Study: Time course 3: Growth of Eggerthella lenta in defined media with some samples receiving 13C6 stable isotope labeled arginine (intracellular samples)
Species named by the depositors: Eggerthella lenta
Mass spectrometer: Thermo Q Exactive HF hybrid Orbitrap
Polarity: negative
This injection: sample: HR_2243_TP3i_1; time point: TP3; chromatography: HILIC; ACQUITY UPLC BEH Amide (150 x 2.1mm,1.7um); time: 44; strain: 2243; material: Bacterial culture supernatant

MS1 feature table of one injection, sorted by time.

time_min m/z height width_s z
7.33 157.9314 6.3e4 14 -
7.33 100.9300 6.2e4 16 -
7.33 193.0701 2.1e4 7 -
7.33 195.9138 1.6e4 22 -
7.33 145.8911 1.5e4 29 -
7.36 293.9744 1.5e5 4 -
7.36 148.0439 1.0e5 4 -
7.36 230.9665 9.0e4 3 -
7.36 143.9157 6.4e4 26 -
7.36 295.9747 4.6e4 4 -
7.36 247.9692 3.9e4 3 -
7.36 128.9286 2.8e4 22 -
7.36 145.9308 2.3e4 20 -
7.36 178.0511 2.3e4 56 -
7.36 283.9457 2.2e4 3 -
7.36 231.9955 1.5e4 10 -
7.36 185.9475 1.4e4 11 -
7.37 114.9341 2.0e5 33 -
7.37 273.8913 1.7e5 29 -
7.37 130.0510 1.6e5 5 -
7.37 232.9314 1.5e5 4 1
7.37 195.9059 1.3e5 31 1
7.37 160.0615 9.6e4 3 -
7.37 133.0667 6.1e4 33 -
7.37 171.9471 5.9e4 8 -
7.37 75.0088 5.8e4 34 -
7.37 292.9667 4.4e4 3 -
7.37 133.9237 3.9e4 22 -
7.37 122.9756 3.2e4 7 -
7.37 361.9616 3.1e4 3 -
7.37 338.9721 2.6e4 3 -
7.37 238.8703 2.4e4 16 -
7.37 237.8714 2.3e4 14 -
7.37 275.8880 2.1e4 28 -
7.37 255.9271 2.0e4 4 -
7.37 211.8856 1.8e4 27 -
7.37 156.0305 1.8e4 34 -
7.37 173.9218 1.7e4 13 -
7.37 194.9631 1.7e4 4 -
7.37 186.8882 1.5e4 10 -
7.38 224.9088 3.1e4 20 -
7.39 274.8908 4.0e4 36 -
7.39 135.9026 2.0e4 23 -
7.40 257.8194 7.4e4 9 -
7.40 100.9372 5.8e4 15 -
7.40 256.8467 3.6e4 13 -
7.40 315.8337 2.1e4 11 -
7.40 259.8165 2.1e4 10 -
7.40 84.9387 1.9e4 29 -
7.40 218.8535 1.8e4 11 -
7.40 335.9124 1.7e4 6 -
7.42 155.8657 5.2e4 9 -
7.43 130.0510 1.4e5 3 -
7.43 90.9879 4.1e4 11 -
7.43 115.9284 3.7e4 9 -
7.43 336.8916 2.3e4 12 -
7.43 169.8341 1.8e4 11 -
7.43 167.8368 1.5e4 10 -
7.43 158.9391 1.4e4 19 -
7.43 123.0089 1.4e4 3 -
7.44 174.9562 2.3e4 14 -
7.44 311.8338 2.3e4 14 -
7.44 317.8306 1.8e4 6 -
7.44 310.8421 1.5e4 21 -
7.45 214.8596 1.7e4 22 -
7.45 264.8824 1.4e4 13 -
7.49 335.8914 1.2e5 14 -
7.49 201.9577 1.4e4 43 -
7.50 116.9053 6.0e4 8 -
7.50 229.9011 3.9e4 13 -
7.50 116.9957 2.6e4 5 -
7.50 116.9238 2.0e4 14 -
7.50 195.9139 1.6e4 9 -
7.51 118.9242 1.9e5 34 -
7.51 115.8983 1.8e5 7 -
7.51 130.0510 1.7e5 7 -
7.51 223.9088 1.4e5 32 -
7.51 285.9088 1.3e5 14 -
7.51 312.8364 1.2e5 12 1
7.51 118.9269 1.0e5 33 -
7.51 239.9033 9.1e4 25 -
7.51 118.0227 8.6e4 19 -
7.51 132.8679 6.2e4 14 -
7.51 144.9303 5.1e4 8 -
7.51 112.9992 3.8e4 11 -
7.51 142.9818 3.2e4 17 -
7.51 234.8723 2.5e4 6 -
7.51 353.8965 2.3e4 13 -
7.51 144.9322 2.1e4 7 -
7.51 128.0085 2.1e4 42 -
7.51 128.0378 1.9e4 10 -
7.51 144.9432 1.6e4 11 -
7.51 168.8363 1.5e4 10 -
7.52 144.8922 9.9e4 5 -
7.52 184.9160 5.9e4 23 -
7.52 192.9114 4.8e4 30 -
7.52 260.9165 2.9e4 7 -
7.52 328.9042 2.6e4 12 -
7.52 136.8629 2.1e4 6 -
7.52 257.9138 2.1e4 21 -
7.52 340.7963 1.9e4 6 -
7.52 174.8873 1.9e4 25 -
7.53 240.8710 2.7e4 24 -
7.53 144.9775 1.6e4 11 -
7.54 212.9110 2.8e4 29 -
7.56 115.9443 1.5e5 9 -
7.56 100.9529 1.0e5 9 -
7.56 96.9697 9.8e4 32 -
7.56 144.9565 8.5e4 9 -
7.56 258.9161 6.8e4 14 -
7.56 196.9029 4.3e4 31 -
7.56 201.9063 4.2e4 13 -
7.56 171.9107 3.7e4 25 -
7.56 403.8790 2.8e4 12 -
7.56 386.8418 2.0e4 12 -
7.56 299.9193 1.8e4 17 -
7.56 170.8708 1.8e4 8 -
7.56 134.9243 1.7e4 11 -
7.57 164.9571 4.0e4 16 -
7.57 119.9470 2.5e4 8 -
7.57 61.9975 1.9e4 18 -
7.57 208.9348 1.4e4 8 -
7.58 100.9388 3.1e4 12 -
7.58 375.8784 1.6e4 11 -
7.59 272.8835 3.2e4 4 1
7.59 98.9720 2.2e4 31 -
7.59 252.9037 1.8e4 14 -
7.60 129.9758 2.2e5 4 -
7.60 172.9580 9.1e4 4 -
7.60 394.8910 7.3e4 4 -
7.60 326.9035 6.1e4 8 -
7.60 218.9635 4.1e4 4 -
7.60 306.9196 2.0e4 4 -
7.60 238.9320 1.8e4 6 -
7.60 396.8914 1.5e4 5 -
7.60 197.9633 1.5e4 11 -
7.62 115.8971 1.2e5 11 -
7.62 144.8904 5.4e4 8 1
7.62 371.9013 2.0e4 9 -
7.62 278.0259 1.9e4 4 -
7.63 248.0542 3.8e4 5 -
7.63 316.0416 3.8e4 5 -
7.63 144.9172 3.1e4 20 -
7.63 384.0295 2.0e4 4 -
7.64 452.0169 2.1e4 3 -
7.64 520.0041 1.5e4 5 -
7.65 98.9393 2.0e5 12 -
7.65 318.9526 1.6e4 7 -
7.65 119.0235 1.6e4 12 -
7.66 102.0197 2.0e5 60 -
7.66 724.8742 1.3e5 6 1
7.66 84.9908 2.2e4 7 -
7.66 759.3685 1.6e4 4 -
7.68 690.8802 5.2e4 5 -
7.68 860.8485 3.8e4 4 -
7.69 792.8616 7.8e4 5 -
7.69 758.8680 3.8e4 5 -
7.69 249.9641 3.5e4 12 -
7.69 622.8925 2.9e4 6 -
7.69 454.9278 2.0e4 6 -
7.69 128.0087 1.7e4 19 -
7.70 656.8864 1.7e5 6 1
7.70 725.3754 2.3e4 5 -
7.70 189.8891 1.8e4 13 -
7.70 468.8972 1.6e4 10 -
7.70 250.9652 1.5e4 11 -
7.71 89.0245 1.8e5 16 -
7.71 215.9971 1.3e5 6 -
7.71 188.0566 1.1e5 10 -
7.71 172.0073 6.9e4 6 -
7.71 189.0599 5.9e4 10 -
7.71 171.9319 5.6e4 24 -
7.71 260.9943 4.0e4 4 -
7.71 453.9270 4.0e4 8 -
7.71 187.0726 2.9e4 8 -
7.71 188.8878 2.1e4 11 -
7.71 306.9999 2.0e4 4 -
7.72 130.0510 1.6e5 10 -
7.72 376.0579 6.6e4 4 -
7.72 119.0350 5.7e4 22 -
7.72 378.0735 5.5e4 3 -
7.72 129.0194 5.1e4 57 -
7.72 330.0524 4.8e4 3 -
7.72 222.1193 4.4e4 8 -
7.72 332.0681 4.1e4 3 -
7.72 95.9762 3.8e4 13 -
7.72 289.9570 3.4e4 5 -
7.72 117.0430 2.6e4 22 -
7.72 184.0592 2.4e4 7 -
7.72 209.0669 2.3e4 4 -
7.72 445.1161 2.2e4 3 -
7.72 286.9576 2.2e4 4 -
7.72 283.9585 2.0e4 5 -
7.72 288.9580 1.7e4 3 -
7.72 126.0309 1.6e4 29 -
7.72 271.0157 1.5e4 4 -
7.72 536.8848 1.5e4 9 -
7.73 174.9263 1.2e5 32 1
7.73 98.0248 1.1e5 79 -
7.73 114.0561 7.0e4 9 -
